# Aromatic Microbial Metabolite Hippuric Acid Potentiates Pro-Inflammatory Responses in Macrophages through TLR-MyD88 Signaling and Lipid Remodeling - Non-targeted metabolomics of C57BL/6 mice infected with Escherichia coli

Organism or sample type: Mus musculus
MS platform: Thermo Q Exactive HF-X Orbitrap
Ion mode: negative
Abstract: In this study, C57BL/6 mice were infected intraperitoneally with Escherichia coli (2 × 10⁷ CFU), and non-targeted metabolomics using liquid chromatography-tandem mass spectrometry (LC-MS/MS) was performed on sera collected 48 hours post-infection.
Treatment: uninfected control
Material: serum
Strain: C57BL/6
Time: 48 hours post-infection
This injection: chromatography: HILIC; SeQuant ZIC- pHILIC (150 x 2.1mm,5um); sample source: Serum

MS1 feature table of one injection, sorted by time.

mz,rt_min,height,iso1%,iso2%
261.2146,1.25,1.5e6,-,-
282.2203,1.25,1.5e6,-,-
473.3638,1.25,1.5e6,-,-
235.1704,1.25,1.5e6,-,-
531.4423,1.25,1.4e6,-,-
240.2096,1.25,1.4e6,-,-
247.1992,1.25,1.3e6,-,-
477.3950,1.25,1.3e6,-,-
297.1528,1.25,1.3e6,-,-
575.4688,1.25,1.2e6,-,-
627.5000,1.25,1.2e6,-,-
353.2006,1.25,1.1e6,-,-
421.3327,1.25,1.1e6,-,-
291.2331,1.25,1.1e6,-,-
333.2567,1.25,9.6e5,-,-
521.4215,1.25,9.4e5,-,-
443.3168,1.25,9.3e5,-,-
216.1625,1.25,7.8e5,-,-
335.0596,1.27,3.3e6,-,-
297.2797,1.27,2.9e6,-,-
561.4896,1.27,2.4e6,52,-
885.5518,1.27,2.4e6,55,-
281.2868,1.27,2.3e6,-,-
238.6957,1.27,2.2e6,-,-
349.2751,1.27,2.1e6,-,-
337.3114,1.27,2.1e6,-,-
339.1999,1.27,2.1e6,-,-
231.1678,1.27,2.1e6,-,-
210.1626,1.27,2.0e6,-,-
81.8092,1.27,1.9e6,-,-
255.2656,1.27,1.8e6,-,-
209.1547,1.27,1.8e6,-,-
233.1835,1.27,1.7e6,-,-
419.3169,1.27,1.5e6,-,-
81.8099,1.27,1.4e6,-,-
212.1782,1.27,1.4e6,-,-
276.2096,1.27,1.3e6,-,-
282.6267,1.27,1.3e6,-,-
425.3638,1.27,1.3e6,-,-
276.2386,1.27,1.2e6,-,-
